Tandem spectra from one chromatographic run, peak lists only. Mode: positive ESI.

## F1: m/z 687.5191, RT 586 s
1. 133.083: 9
2. 135.119: 8
3. 161.129: 13
4. 177.108: 7
5. 191.062: 7
6. 211.068: 9
7. 214.176: 7
8. 241.218: 8
9. 255.230: 20
10. 264.166: 8
11. 282.274: 8
12. 283.187: 7
13. 283.261: 35
14. 298.267: 7
15. 300.286: 7
16. 307.263: 12
17. 309.278: 100
18. 310.281: 19
19. 311.294: 13
20. 327.760: 7
21. 347.234: 8
22. 347.922: 8
23. 361.234: 9
24. 365.134: 8
25. 375.200: 7
26. 402.226: 11
27. 442.987: 8
28. 677.815: 7
29. 680.499: 8
30. 684.628: 9
31. 684.810: 9
32. 684.855: 8
33. 685.127: 7
34. 685.507: 12
35. 687.517: 86

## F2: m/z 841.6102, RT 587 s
1. 115.111: 22
2. 116.116: 6
3. 117.092: 12
4. 135.001: 5
5. 141.087: 5
6. 157.124: 7
7. 159.141: 10
8. 173.151: 29
9. 174.152: 7
10. 185.134: 5
11. 203.163: 6
12. 214.153: 6
13. 231.195: 7
14. 232.202: 10
15. 234.172: 6
16. 255.232: 9
17. 289.237: 7
18. 365.135: 10
19. 371.235: 8
20. 504.365: 6
21. 538.369: 5
22. 718.432: 7
23. 760.681: 6
24. 772.577: 5
25. 832.126: 6
26. 837.775: 8
27. 838.354: 9
28. 838.637: 100
29. 838.746: 7
30. 839.139: 70
31. 839.270: 6
32. 839.641: 77
33. 841.613: 92

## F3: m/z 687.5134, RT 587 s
1. 121.098: 13
2. 135.001: 12
3. 137.094: 6
4. 213.188: 7
5. 217.958: 7
6. 227.149: 6
7. 255.236: 11
8. 276.251: 6
9. 283.260: 23
10. 284.262: 6
11. 307.256: 9
12. 309.278: 100
13. 310.282: 8
14. 311.282: 7
15. 354.318: 7
16. 365.138: 17
17. 374.303: 7
18. 381.099: 6
19. 383.369: 6
20. 401.238: 11
21. 406.973: 8
22. 552.564: 6
23. 605.436: 6
24. 647.615: 7
25. 671.470: 7
26. 675.513: 7
27. 684.176: 7
28. 684.847: 6
29. 685.070: 8
30. 685.492: 22
31. 685.549: 11
32. 685.625: 8
33. 687.519: 53

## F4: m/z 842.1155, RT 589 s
1. 115.071: 4
2. 115.112: 10
3. 116.118: 4
4. 157.119: 4
5. 173.151: 12
6. 174.153: 9
7. 175.132: 6
8. 231.193: 10
9. 233.178: 6
10. 250.892: 4
11. 298.749: 4
12. 299.051: 4
13. 301.721: 4
14. 309.274: 5
15. 382.047: 8
16. 387.307: 4
17. 428.314: 4
18. 440.376: 4
19. 536.475: 4
20. 778.518: 4
21. 830.643: 10
22. 831.620: 5
23. 834.703: 4
24. 838.364: 4
25. 838.633: 62
26. 839.137: 100
27. 839.478: 5
28. 839.638: 71
29. 839.767: 5
30. 840.141: 69
31. 840.244: 5
32. 842.111: 56

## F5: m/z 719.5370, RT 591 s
1. 117.091: 14
2. 133.083: 20
3. 135.003: 17
4. 141.117: 18
5. 173.152: 70
6. 175.132: 27
7. 203.160: 16
8. 231.198: 19
9. 233.175: 35
10. 237.221: 16
11. 243.173: 32
12. 272.188: 15
13. 283.033: 19
14. 283.261: 100
15. 284.266: 42
16. 298.739: 16
17. 301.210: 15
18. 311.294: 15
19. 312.292: 16
20. 327.749: 15
21. 381.109: 67
22. 591.917: 15
23. 598.446: 14
24. 714.035: 38
25. 714.539: 45
26. 715.044: 31
27. 715.515: 20
28. 715.876: 15
29. 716.524: 18
30. 717.033: 15
31. 717.558: 19

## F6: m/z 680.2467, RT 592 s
1. 337.104: 42
2. 338.105: 12
3. 365.135: 100
4. 366.139: 26
5. 367.141: 5

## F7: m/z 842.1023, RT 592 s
1. 115.075: 6
2. 115.111: 31
3. 116.120: 7
4. 117.089: 14
5. 173.151: 20
6. 176.133: 6
7. 212.179: 7
8. 226.947: 7
9. 231.194: 20
10. 232.202: 6
11. 258.110: 6
12. 270.983: 6
13. 272.202: 6
14. 289.226: 7
15. 291.213: 7
16. 351.264: 7
17. 365.136: 6
18. 368.026: 6
19. 369.278: 6
20. 372.905: 7
21. 429.305: 6
22. 457.907: 6
23. 498.913: 6
24. 602.456: 7
25. 682.633: 8
26. 733.324: 7
27. 759.531: 6
28. 800.905: 7
29. 836.138: 6
30. 838.636: 100
31. 839.136: 95
32. 839.349: 10
33. 839.429: 6
34. 839.641: 72
35. 840.138: 21
36. 840.340: 7

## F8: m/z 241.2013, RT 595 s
1. 105.033: 14
2. 107.039: 7
3. 115.960: 7
4. 118.098: 6
5. 123.117: 7
6. 133.979: 7
7. 139.113: 7
8. 143.955: 6
9. 163.078: 7
10. 165.067: 6
11. 184.899: 6
12. 189.132: 7
13. 192.908: 6
14. 195.043: 7
15. 197.008: 6
16. 200.019: 6
17. 201.973: 13
18. 202.982: 8
19. 212.139: 8
20. 214.864: 6
21. 214.910: 6
22. 215.015: 6
23. 218.949: 8
24. 219.994: 6
25. 220.935: 6
26. 222.929: 8
27. 226.942: 8
28. 232.922: 7
29. 234.961: 6
30. 236.943: 8
31. 238.991: 7
32. 241.203: 100

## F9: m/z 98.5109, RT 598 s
1. 90.007: 100

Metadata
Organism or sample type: Homo sapiens
MS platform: maXis
Material: skin swab
Study: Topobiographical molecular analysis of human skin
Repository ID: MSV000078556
